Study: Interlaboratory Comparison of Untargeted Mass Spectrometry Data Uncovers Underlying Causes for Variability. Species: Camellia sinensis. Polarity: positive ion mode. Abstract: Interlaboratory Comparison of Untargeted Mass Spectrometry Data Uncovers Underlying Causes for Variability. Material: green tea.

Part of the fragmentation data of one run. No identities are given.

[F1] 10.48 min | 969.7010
strong (>30%): 799.529 883.622

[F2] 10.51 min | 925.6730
strong (>30%): 925.642
weak (<5%): 925.509 925.557 925.733

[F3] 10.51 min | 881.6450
strong (>30%): 607.254

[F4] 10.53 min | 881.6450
strong (>30%): 607.254 799.529

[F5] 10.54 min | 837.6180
strong (>30%): 837.589
weak (<5%): 837.496 837.678

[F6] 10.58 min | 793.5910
strong (>30%): 793.564
weak (<5%): 792.485 793.481 793.650

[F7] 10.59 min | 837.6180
strong (>30%): 613.472 751.541

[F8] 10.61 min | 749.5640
strong (>30%): 749.537
weak (<5%): 748.586 749.460 749.619

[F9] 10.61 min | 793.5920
strong (>30%): 737.468

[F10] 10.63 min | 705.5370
strong (>30%): 705.511
weak (<5%): 705.434 705.592

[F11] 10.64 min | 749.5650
strong (>30%): 576.502

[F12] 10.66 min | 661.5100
strong (>30%): 551.327 607.391

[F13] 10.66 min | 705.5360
strong (>30%): 607.387 663.454

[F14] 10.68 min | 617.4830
strong (>30%): 617.460
weak (<5%): 617.389 617.533

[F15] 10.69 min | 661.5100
strong (>30%): 551.330 607.391 608.391
medium (5-30%): 495.264 552.332

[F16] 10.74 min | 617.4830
strong (>30%): 617.460
weak (<5%): 616.441 616.474 616.539 616.578 617.333 617.530 617.571

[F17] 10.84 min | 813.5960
strong (>30%): 535.270 536.274
medium (5-30%): 184.074 534.261

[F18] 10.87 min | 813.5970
strong (>30%): 535.270 536.274
medium (5-30%): 184.073 534.264 537.271

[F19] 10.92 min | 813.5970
strong (>30%): 535.269 536.273
medium (5-30%): 184.074 534.262

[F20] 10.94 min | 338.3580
strong (>30%): 256.264
medium (5-30%): 257.267
weak (<5%): 256.310 258.270 298.310

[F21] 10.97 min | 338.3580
strong (>30%): 256.264
medium (5-30%): 257.267
weak (<5%): 83.086 258.269 298.310

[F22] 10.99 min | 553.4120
strong (>30%): 313.181
medium (5-30%): 263.198 314.184 315.180
weak (<5%): 313.231

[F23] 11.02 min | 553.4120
strong (>30%): 313.181
medium (5-30%): 263.199 314.184 315.180
weak (<5%): 313.233

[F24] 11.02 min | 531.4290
strong (>30%): 105.001 345.209
medium (5-30%): 71.086 73.029 85.102 97.102 111.117 123.012 169.196 273.188 291.199 346.213
weak (<5%): 57.070 69.070 77.006 83.086 98.105 99.117 106.003 106.997 107.019 112.122 113.133 125.132 127.149 159.012 167.179 177.021 185.190 241.218 255.176 274.191 275.183 292.202 347.209 363.219

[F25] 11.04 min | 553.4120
strong (>30%): 313.181
medium (5-30%): 263.198 314.184 315.180
weak (<5%): 313.232

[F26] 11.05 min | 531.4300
strong (>30%): 105.001 345.209
medium (5-30%): 71.085 73.029 85.101 97.102 111.118 123.012 169.195 273.188 291.199 346.213
weak (<5%): 57.070 69.070 77.007 83.086 99.116 105.030 106.004 106.997 107.016 112.121 113.133 125.133 127.149 159.011 167.181 177.022 185.190 241.218 255.177 274.191 292.203 347.210 363.221

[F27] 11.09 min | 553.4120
strong (>30%): 313.181
medium (5-30%): 263.198 314.184 315.179
weak (<5%): 313.233

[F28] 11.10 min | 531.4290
strong (>30%): 105.001 345.210
medium (5-30%): 71.086 73.029 85.102 97.102 106.998 111.117 123.012 273.189 291.200 346.213
weak (<5%): 57.070 69.070 77.005 83.086 86.105 98.104 99.118 106.005 107.016 113.133 125.133 127.149 159.011 167.180 169.196 177.022 185.193 241.218 255.178 274.192 292.201 293.200 347.209 363.221

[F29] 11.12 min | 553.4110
strong (>30%): 313.181
medium (5-30%): 263.197 314.184 315.181
weak (<5%): 264.201 313.228

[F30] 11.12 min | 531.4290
strong (>30%): 105.001 345.209
medium (5-30%): 71.086 73.029 83.086 85.101 97.102 111.118 123.011 169.195 273.188 291.199 346.210
weak (<5%): 57.070 69.070 86.104 89.061 99.118 106.003 106.997 107.014 112.122 113.132 125.132 167.177 177.023 241.216 255.179 274.190 292.203 347.204 363.221

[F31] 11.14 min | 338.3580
strong (>30%): 83.086 97.102 111.117 135.117 303.305 321.315
medium (5-30%): 69.070 71.086 81.070 85.102 95.086 97.065 100.076 109.102 111.081 114.092 121.102 123.117 125.097 125.133 128.108 137.133 139.112 142.123 149.133 156.139 163.149 170.155 177.164 198.186 212.201 240.232 254.248 256.263 304.308 322.318

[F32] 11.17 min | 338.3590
strong (>30%): 83.086 97.101 111.117 135.117 303.305 321.315
medium (5-30%): 69.070 71.086 81.070 85.101 95.086 100.076 109.102 111.081 114.092 121.102 123.117 125.097 125.133 128.107 139.113 142.123 149.133 153.128 156.139 163.149 170.155 177.164 184.170 212.201 226.216 240.232 254.248 256.263 304.307 322.319

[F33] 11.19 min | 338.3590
strong (>30%): 83.086 95.086 97.102 111.117 135.118 256.264 303.305 321.315
medium (5-30%): 69.070 71.085 81.070 85.102 100.076 107.086 109.102 111.081 114.092 121.102 123.117 125.098 125.133 128.107 137.133 139.112 142.122 149.133 153.127 156.139 163.149 170.154 177.164 198.186 226.217 240.232 304.308 322.318

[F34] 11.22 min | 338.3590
strong (>30%): 83.086 95.086 97.102 111.117 256.263 303.304 321.315
medium (5-30%): 69.069 81.070 85.102 100.076 109.102 111.081 114.092 121.102 123.118 125.097 125.133 128.107 135.117 139.112 142.123 149.133 153.130 156.139 163.149 170.155 177.165 184.168 191.180 198.185 212.202 257.267 298.311 304.308 322.319

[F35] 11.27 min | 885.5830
strong (>30%): 607.256 608.260 609.272 610.274
medium (5-30%): 547.235 548.238 575.265 591.261 592.264 869.557
weak (<5%): 606.247 611.279 857.558 858.560 870.560

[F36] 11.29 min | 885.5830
strong (>30%): 607.254 608.259 609.270 610.274
medium (5-30%): 547.234 548.237 575.265 591.260 592.262 857.556 869.555
weak (<5%): 606.249 611.275 858.556 870.559

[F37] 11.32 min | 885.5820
strong (>30%): 607.254 608.259 609.271 610.275
medium (5-30%): 547.235 548.238 591.261 592.262 869.556
weak (<5%): 575.264 606.248 611.274 857.556 858.560

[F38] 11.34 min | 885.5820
strong (>30%): 607.256 608.261 609.270 610.274
medium (5-30%): 547.234 548.238 591.261 592.264 857.556
weak (<5%): 575.267 606.247 611.275 858.559 869.557

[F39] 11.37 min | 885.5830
strong (>30%): 607.255 608.260 609.271 610.274
medium (5-30%): 547.234 548.235 591.260 592.263
weak (<5%): 575.266 606.248 857.556 858.559 869.554

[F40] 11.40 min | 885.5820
strong (>30%): 607.255 608.260 609.270
medium (5-30%): 547.233 548.237 591.260 592.264 610.273 857.555
weak (<5%): 606.247 611.278 858.562 869.553
